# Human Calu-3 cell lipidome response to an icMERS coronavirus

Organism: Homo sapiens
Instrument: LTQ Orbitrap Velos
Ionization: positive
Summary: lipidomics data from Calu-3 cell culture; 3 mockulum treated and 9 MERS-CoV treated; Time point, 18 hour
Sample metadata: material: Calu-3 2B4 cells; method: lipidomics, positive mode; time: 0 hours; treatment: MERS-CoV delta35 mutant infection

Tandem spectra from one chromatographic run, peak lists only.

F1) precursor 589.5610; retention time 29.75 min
573.517 485
572.526 623
571.436 670
546.609 71
531.443 190
529.468 331
505.194 236
503.996 157
338.657 71
306.291 999

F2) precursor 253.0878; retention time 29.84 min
239.919 184
236.201 280
235.168 136
229.926 176
196.169 811
195.036 139
168.983 999
132.962 153
116.968 216
108.926 279

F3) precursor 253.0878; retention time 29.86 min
236.208 162
235.175 999
217.151 148
211.000 852
196.236 210
194.982 543
193.016 530
151.041 153
138.030 129
59.068 286

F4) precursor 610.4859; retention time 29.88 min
594.339 12
593.456 999
591.920 13
552.510 11
526.214 11
525.122 16
356.118 28
355.087 112
311.290 335

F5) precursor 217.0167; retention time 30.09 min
199.170 387
189.159 86
176.043 72
173.120 534
158.099 70
157.082 999
155.081 432
133.046 39
129.062 117
111.070 71

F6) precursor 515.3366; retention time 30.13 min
498.380 104
497.443 484
496.749 68
471.674 81
459.295 999
458.348 72
457.393 84
441.379 196
430.039 110
427.268 87

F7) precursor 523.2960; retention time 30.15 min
505.430 85
463.265 20
445.346 30
401.232 999
325.184 536
309.195 81
297.260 39
221.096 152
193.029 127
116.983 206

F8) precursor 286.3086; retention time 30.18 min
286.310 999
268.299 28

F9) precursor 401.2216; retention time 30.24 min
384.286 39
383.270 206
365.372 48
355.433 31
346.235 114
345.200 999
341.186 29
312.336 29
311.295 60
289.191 33

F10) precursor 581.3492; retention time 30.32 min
563.599 999
562.772 392
545.567 236
525.309 325
522.851 187
521.474 630
520.386 748
498.656 218
497.029 198
496.138 318

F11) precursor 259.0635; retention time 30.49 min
242.253 245
241.188 999
231.196 143
217.050 663
215.109 207
198.221 144
159.148 175
147.080 170
137.169 144
134.981 123

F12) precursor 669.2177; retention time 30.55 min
651.702 999
650.847 415
638.097 208
625.612 210
624.818 365
611.538 224
609.464 366
591.302 182
340.028 271
329.177 176

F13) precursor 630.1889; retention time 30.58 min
613.466 461
612.516 999
611.489 532
595.287 446
571.208 455
447.164 691
373.170 752
372.055 372
371.140 680
222.954 368

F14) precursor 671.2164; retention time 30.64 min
654.452 500
653.584 999
652.458 361
633.197 444
627.194 568
613.559 502
611.805 362
586.416 596
575.295 336
573.563 546

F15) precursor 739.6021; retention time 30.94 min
723.652 234
722.562 999
721.639 293
714.456 195
695.671 229
681.487 352
680.192 307
679.344 335
641.607 266
439.335 231

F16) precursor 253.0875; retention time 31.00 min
235.149 999
217.229 117
210.985 769
196.201 223
195.058 724
193.006 526
169.054 99
151.086 99
138.047 130
59.068 266

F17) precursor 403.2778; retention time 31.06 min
386.371 27
385.235 107
347.195 13
330.328 23
329.290 999
283.271 22
197.249 11
136.942 183
134.995 15
104.925 20

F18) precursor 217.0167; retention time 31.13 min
199.098 795
189.230 76
175.980 362
173.044 742
158.005 249
157.060 999
155.131 499
149.005 64
128.998 68
115.072 59

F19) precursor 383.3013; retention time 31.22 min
365.310 87
355.375 999
354.372 850
327.079 88
323.222 71
251.127 47
247.239 70
128.954 54
109.100 54
103.093 53

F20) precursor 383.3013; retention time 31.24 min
366.424 81
365.298 605
355.437 999
354.435 443
341.266 104
324.999 121
323.268 245
301.241 58
299.237 69
253.135 64

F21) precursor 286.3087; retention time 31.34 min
269.217 349
268.280 999
251.208 40
244.199 94
228.174 50
226.082 46
200.140 47
182.211 62
177.004 97
104.910 230

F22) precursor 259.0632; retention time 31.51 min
241.306 999
231.137 218
217.151 595
199.152 239
185.043 224
177.136 269
174.134 193
163.115 238
149.018 240
119.032 289

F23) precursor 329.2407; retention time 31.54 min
311.313 999
299.351 188
298.324 194
269.288 187
255.086 431
252.963 952
250.987 465
197.073 204
183.058 203
137.007 136

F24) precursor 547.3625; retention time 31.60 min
530.459 499
529.424 999
511.407 81
489.419 295
488.504 149
487.328 441
473.418 96
463.295 103
459.371 124
429.295 179

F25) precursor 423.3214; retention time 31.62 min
415.021 118
406.272 216
405.391 999
387.470 92
382.350 250
381.400 85
377.439 84
365.312 71
363.336 288
335.267 83

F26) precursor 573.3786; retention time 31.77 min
556.577 407
555.556 999
554.833 220
515.258 757
513.472 414
499.402 179
488.277 240
379.294 275
289.094 187
267.171 194

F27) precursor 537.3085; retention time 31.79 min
537.309 999
419.851 33
360.838 8
304.903 12
240.099 57
184.073 78
181.026 44
166.062 13
124.999 36
104.107 127

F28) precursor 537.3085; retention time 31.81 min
520.238 488
519.491 999
518.483 211
503.992 471
501.339 114
493.325 119
479.491 202
478.826 147
477.482 419
240.054 316

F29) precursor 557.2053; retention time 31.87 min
540.722 24
540.078 999
538.608 83
499.406 44
497.448 20
472.314 85
452.545 20
363.306 24
340.029 126
183.103 121

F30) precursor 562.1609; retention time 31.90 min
562.163 316
487.466 50
421.367 89
419.447 49
362.286 261
361.283 999
296.945 51
294.315 51
270.244 95
269.048 61

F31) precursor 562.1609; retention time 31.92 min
545.439 135
544.555 568
543.634 292
517.378 166
516.477 115
504.275 126
502.448 82
501.504 88
362.320 144
361.311 999

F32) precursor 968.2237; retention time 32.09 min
950.972 61
949.914 22
883.517 18
882.814 16
881.561 16
612.186 328
594.253 999
593.383 42
566.302 17
340.020 127

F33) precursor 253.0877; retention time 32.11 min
236.044 116
235.110 999
217.073 75
211.040 441
207.107 94
196.121 147
194.982 772
192.927 339
151.088 73
59.013 371

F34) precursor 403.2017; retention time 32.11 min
403.201 999
347.139 727
344.819 21
291.077 185
284.266 26
283.262 128
197.035 44
149.060 15
146.117 28
100.112 16

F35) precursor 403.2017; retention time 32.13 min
386.269 75
385.335 284
367.244 32
348.204 56
347.139 999
345.197 45
343.275 75
329.265 96
291.124 77
283.259 181

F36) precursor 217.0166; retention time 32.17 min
200.114 58
199.036 792
189.156 81
175.153 220
173.030 619
158.121 78
157.124 999
155.055 407
115.027 70
111.017 78

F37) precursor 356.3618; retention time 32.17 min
338.341 710
326.853 999
316.856 814
300.326 294
284.296 290
267.967 618
161.046 203
159.865 207
130.895 206
103.075 400

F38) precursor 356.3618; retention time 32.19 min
340.245 77
339.331 434
338.291 999
326.401 86
324.322 76
314.987 69
310.346 125
300.339 140
298.222 104
282.215 74

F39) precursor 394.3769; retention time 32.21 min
378.375 91
377.355 809
376.322 999
359.388 113
352.239 145
351.376 92
349.318 143
335.329 142
334.319 140
151.199 89

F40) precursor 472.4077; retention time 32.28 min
455.365 999
454.397 847
437.380 224
417.266 598
414.271 474
413.176 293
412.220 299
387.305 469
329.271 443
164.861 252

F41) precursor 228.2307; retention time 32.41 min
211.246 918
210.065 999
193.135 446
186.076 199
170.077 523
169.186 177
168.055 322
166.897 175
128.024 876
122.026 140

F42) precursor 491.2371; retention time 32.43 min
489.405 161
474.393 423
473.429 999
472.359 233
455.394 187
447.508 162
431.410 519
407.032 163
375.341 159
329.323 164

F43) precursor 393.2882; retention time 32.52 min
376.326 208
375.323 695
335.318 235
281.143 999
280.108 638
279.190 218
150.922 544
149.919 792
148.957 978
113.006 314

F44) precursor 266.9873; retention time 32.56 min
250.156 65
249.164 999
248.257 133
231.223 205
225.133 80
211.127 81
209.127 101
193.175 95
169.114 170
123.049 111

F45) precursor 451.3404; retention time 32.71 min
434.479 225
433.414 999
415.342 160
409.255 86
405.440 66
392.740 152
391.360 156
378.461 123
377.424 96
370.100 86

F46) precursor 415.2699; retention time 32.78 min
415.271 970
303.146 167
302.143 999
301.140 488
190.018 91
189.015 181
172.008 54
171.005 91

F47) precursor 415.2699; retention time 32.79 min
397.328 77
303.201 249
302.195 999
301.189 470

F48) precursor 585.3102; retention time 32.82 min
568.461 302
567.507 999
566.904 199
549.485 268
541.359 260
526.898 279
525.311 384
453.276 204
413.164 449
194.958 815

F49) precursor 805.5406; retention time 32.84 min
606.550 264
538.324 66
415.271 499
414.268 999
413.265 583
303.148 70
302.144 189
301.139 137
205.051 60
184.073 399

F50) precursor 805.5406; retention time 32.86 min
787.518 43
746.618 30
720.418 14
719.637 32
620.691 54
606.602 531
605.570 59
415.312 664
414.286 999
413.278 671

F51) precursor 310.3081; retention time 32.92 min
293.328 394
292.230 372
275.214 327
268.165 287
254.189 935
240.153 999
226.224 857
212.161 729
198.088 578
184.139 320

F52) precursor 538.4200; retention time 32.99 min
538.421 999
495.280 68
479.863 38
478.864 241
477.270 297
419.851 137
304.903 67
184.073 126
167.979 361
104.107 976

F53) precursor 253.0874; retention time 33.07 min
236.200 212
229.923 376
211.030 211
196.169 811
195.036 284
168.983 999
138.127 228
132.962 219
116.967 370
108.926 473

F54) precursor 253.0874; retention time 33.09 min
236.288 169
235.275 999
217.184 127
211.040 573
207.207 127
195.038 637
193.029 360
179.180 65
138.143 92
59.015 257

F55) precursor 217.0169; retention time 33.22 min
199.080 819
176.047 260
175.037 49
173.015 690
170.931 65
161.201 60
157.987 164
157.103 999
154.988 486
133.045 67

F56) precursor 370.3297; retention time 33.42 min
370.333 730
328.320 776
325.329 321
324.325 999
195.036 694
123.117 337
111.116 346
109.101 610
97.101 749
95.085 662

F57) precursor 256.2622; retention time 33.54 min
239.125 810
238.110 999
221.283 107
214.048 117
210.192 216
198.994 133
197.080 114
196.090 289
186.222 181
155.895 142

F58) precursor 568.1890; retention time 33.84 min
551.543 215
550.564 246
549.631 170
533.523 68
519.210 999
510.482 80
508.513 58
503.301 55
483.063 105
371.157 506

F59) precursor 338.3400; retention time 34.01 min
321.291 126
320.336 180
303.371 66
294.206 18
277.940 21
261.099 23
256.222 999
254.030 29
252.995 20
114.000 30

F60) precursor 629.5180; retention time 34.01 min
629.518 999
543.461 202
517.396 612
475.398 429
461.332 74
452.973 87
431.336 770
388.281 74
363.274 141
350.870 75

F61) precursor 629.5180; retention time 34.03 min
612.645 65
611.706 66
543.587 175
518.495 500
517.497 999
487.488 70
476.484 97
475.495 159
461.467 62
431.417 248

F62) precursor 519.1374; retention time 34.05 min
503.154 794
502.454 207
501.481 999
500.586 299
461.695 114
459.266 244
434.021 124
407.401 154
299.115 153
281.101 621

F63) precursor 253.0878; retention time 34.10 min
236.137 202
235.184 999
217.197 126
210.908 667
207.188 109
196.059 219
194.931 458
192.938 506
168.905 125
59.077 265

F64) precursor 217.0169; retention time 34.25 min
199.056 720
175.962 105
175.060 87
173.039 546
159.030 33
158.032 117
157.065 999
155.063 430
115.047 56
111.076 83

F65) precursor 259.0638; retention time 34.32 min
259.065 999
217.018 111
197.863 43
172.191 53
156.960 137
146.960 40
124.869 48
114.913 102

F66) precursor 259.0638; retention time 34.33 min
242.134 203
241.125 999
216.977 512
213.200 228
203.179 365
201.188 119
199.065 775
185.102 154
173.137 256
146.955 157

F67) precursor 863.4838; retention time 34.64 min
863.484 227
776.522 85
621.469 150
603.458 999
581.482 35
469.341 24
443.253 76
370.005 20
283.018 298
207.996 23

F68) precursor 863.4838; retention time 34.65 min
846.608 21
845.621 56
819.708 36
804.705 27
776.697 91
701.554 42
621.534 145
604.492 137
603.499 999
581.535 32

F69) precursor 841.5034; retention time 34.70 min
823.630 151
812.530 32
805.707 32
783.655 40
782.643 49
781.604 43
757.000 33
756.115 38
656.678 265
581.535 999

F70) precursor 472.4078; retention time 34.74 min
462.891 95
456.229 103
455.301 999
454.391 728
437.460 131
436.407 95
430.238 96
417.240 805
412.341 126
387.093 221

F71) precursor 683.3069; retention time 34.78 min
666.356 999
665.432 169
664.699 36
627.152 28
624.617 22
623.582 33
598.098 25
540.820 30
309.366 33
291.289 24

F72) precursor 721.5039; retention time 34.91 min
705.562 293
704.409 265
703.527 999
663.579 314
661.372 231
637.112 232
636.165 391
623.693 236
606.605 501
183.996 262

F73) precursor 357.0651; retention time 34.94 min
357.067 999
338.376 254
287.006 816
286.009 242
268.995 789
266.998 253
240.268 311
212.237 704
184.205 722
156.174 300

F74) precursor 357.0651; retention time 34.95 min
339.325 717
298.725 114
297.229 175
296.346 281
287.006 244
269.061 999
268.010 155
267.055 167
240.299 110
184.209 206

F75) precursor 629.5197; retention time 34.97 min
629.521 999
614.498 19
557.476 10
543.461 77
517.396 362
487.398 25
475.398 77
461.334 27
431.336 193
363.273 18

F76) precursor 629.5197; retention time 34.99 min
599.561 21
573.463 14
543.469 166
517.416 999
500.450 20
487.432 87
475.442 75
461.354 57
431.362 235
364.306 43

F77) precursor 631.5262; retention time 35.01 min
631.526 999
545.465 27
544.463 23
519.401 111
518.398 97
477.403 37
476.400 66
475.396 22
433.341 35
432.338 48

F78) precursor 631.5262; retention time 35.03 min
545.532 155
544.523 167
519.452 891
518.472 999
517.501 203
488.465 79
476.458 133
433.394 135
432.378 231
431.370 103

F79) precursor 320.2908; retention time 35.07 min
320.287 741
303.176 435
302.248 999
274.245 175
261.090 158
260.068 295
238.962 546
235.063 257
209.111 259
123.029 321

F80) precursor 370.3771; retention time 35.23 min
353.041 44
352.356 144
329.007 105
310.996 68
268.949 78
195.036 999
159.014 28
128.953 32
116.968 112
95.085 30

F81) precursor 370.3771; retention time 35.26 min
355.005 287
353.185 225
352.315 999
335.241 118
334.303 157
329.006 498
324.309 73
323.370 124
311.072 80
195.020 162

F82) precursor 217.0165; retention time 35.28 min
200.123 52
199.147 349
176.023 154
175.070 58
173.109 426
158.102 71
157.084 999
155.160 252
129.061 64
115.015 54

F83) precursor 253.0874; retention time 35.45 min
236.104 71
235.198 999
217.157 116
210.910 795
195.072 375
192.978 470
168.846 114
151.182 84
138.051 83
59.011 104

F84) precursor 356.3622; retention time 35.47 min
339.419 999
320.692 58
314.740 59
297.309 86
284.807 63
282.290 63
272.106 49
268.055 148
184.159 57
177.115 50

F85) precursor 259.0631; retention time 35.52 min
242.147 718
241.099 999
223.179 355
216.998 583
214.915 228
203.186 268
199.049 693
185.160 459
175.104 249
135.063 346

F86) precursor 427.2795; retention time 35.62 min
410.370 232
409.366 766
369.324 176
367.318 171
315.300 252
287.199 349
269.204 999
268.247 132
185.135 156
129.041 121

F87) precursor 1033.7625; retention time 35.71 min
1015.807 634
997.947 999
992.079 247
989.699 475
976.428 545
956.468 306
949.040 323
948.278 288
893.675 261
701.490 286

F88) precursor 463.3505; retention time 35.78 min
458.902 236
413.796 229
353.896 273
197.037 243
155.010 334
128.953 999
122.879 239
109.101 439
108.056 257
107.885 252

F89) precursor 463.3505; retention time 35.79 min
454.945 81
446.345 432
445.474 999
427.369 67
421.458 68
405.347 66
404.425 74
403.368 99
402.410 56
379.249 69

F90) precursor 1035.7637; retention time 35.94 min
1022.460 281
1014.706 713
1005.500 734
978.256 391
975.591 322
951.582 485
950.616 999
932.209 248
911.272 259
547.533 286

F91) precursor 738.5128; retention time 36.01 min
738.516 101
186.077 113
185.076 247
184.073 999
125.000 11

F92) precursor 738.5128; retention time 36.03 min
721.598 69
720.635 64
703.206 30
695.082 54
679.579 59
653.558 30
629.962 34
186.039 131
184.957 274
183.971 999

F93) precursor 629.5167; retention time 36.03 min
629.520 999
543.459 66
517.396 382
475.398 109
461.333 33
453.978 31
452.973 118
431.335 231
363.273 29
350.868 28

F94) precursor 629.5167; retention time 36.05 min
612.484 52
611.729 65
543.655 140
518.514 161
517.425 999
487.391 88
476.543 42
475.542 84
431.350 194
364.336 48

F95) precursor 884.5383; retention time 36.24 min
876.137 175
867.712 554
866.660 724
825.633 374
824.590 191
799.389 315
798.474 421
797.569 999
711.541 258
623.804 176

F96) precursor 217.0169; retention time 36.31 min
199.055 391
198.189 59
176.001 176
175.142 71
173.036 639
158.076 55
157.077 999
155.051 518
133.177 43
111.115 58

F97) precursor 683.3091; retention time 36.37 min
666.369 999
665.691 286
664.871 42
639.049 35
623.398 81
621.249 34
599.027 65
585.652 77
429.100 55
309.116 46

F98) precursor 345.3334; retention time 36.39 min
327.289 999
313.284 221
286.981 189
275.250 111
263.090 276
260.973 110
247.165 93
212.167 131
93.068 487
75.044 154

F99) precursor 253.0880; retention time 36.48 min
236.250 243
235.122 999
217.136 319
210.932 832
196.195 297
194.976 799
192.990 448
169.073 106
138.133 107
59.078 398

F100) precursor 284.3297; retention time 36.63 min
267.203 999
266.212 636
249.242 304
243.040 59
242.037 62
240.088 63
225.243 71
224.127 68
178.210 49
165.166 67

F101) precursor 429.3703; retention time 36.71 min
412.359 317
411.345 999
402.087 126
394.313 105
393.415 465
373.225 270
370.948 169
341.014 394
318.935 242
311.315 103

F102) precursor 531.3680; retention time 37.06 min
514.287 136
513.399 999
503.398 97
500.849 100
488.509 160
487.536 169
473.410 299
472.493 104
469.017 150
446.884 118

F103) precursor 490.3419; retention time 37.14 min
481.449 98
473.292 999
472.288 776
454.438 170
447.801 95
444.475 101
430.258 182
426.728 96
405.042 215
336.406 583

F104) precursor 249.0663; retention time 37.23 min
231.209 999
207.167 249
203.221 124
191.137 140
189.167 196
176.127 229
161.113 453
149.113 98
147.092 98
109.111 108

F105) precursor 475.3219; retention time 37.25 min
475.323 174
419.261 759
418.257 229
417.254 12
363.198 999
362.195 655
361.191 112
307.135 36
306.132 38
128.953 16

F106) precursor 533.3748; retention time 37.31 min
524.991 425
516.563 294
515.520 869
497.549 79
489.238 119
475.212 191
474.390 270
473.497 999
451.204 192
449.141 109

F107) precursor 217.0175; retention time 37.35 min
199.215 678
189.188 83
176.000 180
175.082 136
173.078 632
157.069 999
156.139 69
155.093 714
115.052 88
111.061 108

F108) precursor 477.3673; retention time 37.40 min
460.304 449
459.379 999
458.388 143
441.542 145
433.503 95
431.443 100
421.284 454
420.317 277
419.384 228
417.302 156

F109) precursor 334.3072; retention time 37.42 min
317.176 376
316.256 999
305.933 175
288.290 313
271.070 163
243.151 220
215.132 233
202.174 151
151.118 154
145.015 193

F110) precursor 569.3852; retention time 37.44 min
560.716 129
552.580 378
551.466 999
525.431 108
513.507 296
511.566 231
510.449 113
509.403 257
507.172 142
485.066 137

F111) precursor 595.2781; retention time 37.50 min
578.384 999
577.677 514
576.547 100
566.670 55
552.039 52
537.178 151
535.137 120
510.120 87
321.996 428
239.105 581

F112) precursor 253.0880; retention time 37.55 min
236.074 172
235.107 999
217.233 169
211.086 912
207.169 127
196.179 280
194.999 470
193.045 561
177.088 90
138.110 135

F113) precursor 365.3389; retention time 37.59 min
347.365 999
319.340 249
309.230 145
281.204 254
267.200 217
253.254 194
239.127 164
225.213 111
207.190 131
197.059 148

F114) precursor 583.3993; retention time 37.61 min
566.551 228
565.433 999
541.389 148
525.758 217
524.793 146
523.523 307
522.446 646
521.408 202
498.971 166
497.268 262

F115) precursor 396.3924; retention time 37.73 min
379.221 320
378.285 999
368.430 92
360.380 150
350.326 112
339.206 114
337.301 132
336.199 133
311.046 208
310.266 90

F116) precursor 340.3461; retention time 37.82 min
323.328 999
322.363 126
305.337 483
304.344 71
270.277 29
256.240 24
255.232 23
241.224 25
228.169 24
213.207 23

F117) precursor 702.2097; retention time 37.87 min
685.552 199
684.654 370
683.791 165
667.263 682
445.108 999
429.130 779
371.167 703
355.097 269
296.962 297
223.048 281

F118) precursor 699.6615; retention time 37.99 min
683.610 315
682.486 980
681.494 999
677.585 358
641.511 356
639.572 443
615.113 640
614.347 482
579.491 392
575.484 492
